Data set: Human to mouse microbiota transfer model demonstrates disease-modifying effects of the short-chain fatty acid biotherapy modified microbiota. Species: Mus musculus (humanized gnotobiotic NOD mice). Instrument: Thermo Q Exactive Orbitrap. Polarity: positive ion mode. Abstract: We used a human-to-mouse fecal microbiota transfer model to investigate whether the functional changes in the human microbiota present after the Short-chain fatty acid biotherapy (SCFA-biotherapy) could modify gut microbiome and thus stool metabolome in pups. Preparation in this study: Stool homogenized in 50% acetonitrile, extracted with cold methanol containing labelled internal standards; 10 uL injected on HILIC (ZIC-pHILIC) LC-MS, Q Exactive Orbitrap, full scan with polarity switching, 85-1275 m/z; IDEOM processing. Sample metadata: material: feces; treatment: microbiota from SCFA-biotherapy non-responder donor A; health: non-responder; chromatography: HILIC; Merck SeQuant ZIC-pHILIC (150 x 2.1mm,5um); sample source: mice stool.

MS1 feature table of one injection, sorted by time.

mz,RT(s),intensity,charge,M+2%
297.2074,219,1.5e6,-,-
501.3081,219,1.5e6,-,-
223.1699,219,1.5e6,-,-
527.2863,219,1.3e6,-,-
267.1961,219,9.9e5,-,-
404.3025,220,3.1e6,1,-
269.1752,220,1.8e6,-,-
243.2112,220,1.4e6,-,-
694.5440,220,1.4e6,-,-
325.2936,220,1.3e6,-,-
445.3332,220,1.0e6,-,-
415.2116,221,2.6e6,-,-
123.1170,221,2.4e6,-,-
109.1012,221,2.2e6,-,-
367.2477,221,2.1e6,-,-
344.2431,221,1.4e6,-,-
179.1435,221,1.4e6,-,-
512.3605,221,1.4e6,-,-
183.1385,221,1.3e6,-,-
165.1278,221,1.2e6,-,-
431.3143,221,1.2e6,-,-
477.3096,221,1.1e6,-,-
86.0944,221,1.1e6,-,-
458.2292,221,1.0e6,-,-
159.1384,221,1.0e6,-,-
526.3764,221,1.0e6,-,-
236.1134,221,4.2e6,-,-
547.3504,221,3.7e6,1,-
337.2366,221,3.4e6,1,-
352.2571,221,2.8e6,-,-
173.1177,221,1.8e6,-,-
349.2377,221,1.4e6,-,-
602.3099,221,1.4e6,-,-
614.3076,221,1.3e6,-,-
159.0656,221,1.2e6,-,-
177.0552,221,1.2e6,-,-
660.5048,221,1.1e6,-,-
135.1171,221,1.1e6,-,-
540.3909,221,9.8e5,-,-
275.2010,222,2.2e6,-,-
351.2306,222,1.9e6,-,-
95.0860,222,1.4e6,-,-
309.2793,222,1.2e6,-,-
495.3686,222,1.2e6,-,-
370.2682,222,1.2e6,-,-
118.0653,222,1.1e6,-,-
249.1854,222,1.1e6,-,-
459.3125,222,1.0e6,-,-
368.2553,222,1.0e6,-,-
149.1329,222,9.7e5,-,-
460.2440,223,2.1e6,-,-
155.1070,223,2.0e6,-,-
544.2873,223,1.2e6,-,-
223.0970,223,1.2e6,-,-
262.2252,223,1.1e6,-,-
633.3526,224,2.6e6,1,-
702.4073,224,2.5e6,1,-
149.0237,224,1.6e6,-,-
502.3527,224,1.5e6,-,-
295.1919,224,1.3e6,-,-
542.4069,224,1.3e6,-,-
511.2561,224,1.2e6,-,-
269.2118,225,2.0e6,-,-
334.2968,225,2.0e6,-,-
209.1543,225,1.1e6,-,-
498.2833,226,1.5e6,-,-
392.2540,226,1.4e6,-,-
361.2381,226,1.3e6,-,-
251.2010,226,1.2e6,-,-
530.2863,226,1.1e6,-,-
563.3104,226,1.0e6,-,-
557.2969,227,2.8e6,1,-
555.2814,227,2.3e6,-,-
339.2536,227,2.3e6,-,-
396.2750,227,1.6e6,-,-
394.2606,227,1.3e6,-,-
308.2227,227,1.3e6,-,-
476.2392,227,1.2e6,-,-
416.2164,227,1.1e6,-,-
558.4012,227,1.1e6,-,-
277.1815,227,1.0e6,-,-
286.2746,228,1.4e6,-,-
337.2137,228,1.1e6,-,-
462.2600,229,4.3e6,-,-
326.2333,229,3.4e6,-,-
541.2666,229,3.0e6,1,-
615.3404,229,1.3e6,-,-
553.3384,229,1.2e6,-,-
287.2223,230,2.7e6,-,-
514.3740,230,1.1e6,-,-
319.1908,230,1.5e6,-,-
596.3458,230,1.1e6,-,-
509.2958,230,1.0e6,-,-
508.3318,230,1.0e6,-,-
550.3416,231,2.0e6,-,-
316.3212,231,1.9e6,-,-
463.2633,231,1.3e6,-,-
574.4021,231,9.8e5,-,-
484.2677,232,3.1e6,-,-
358.2708,232,2.0e6,-,-
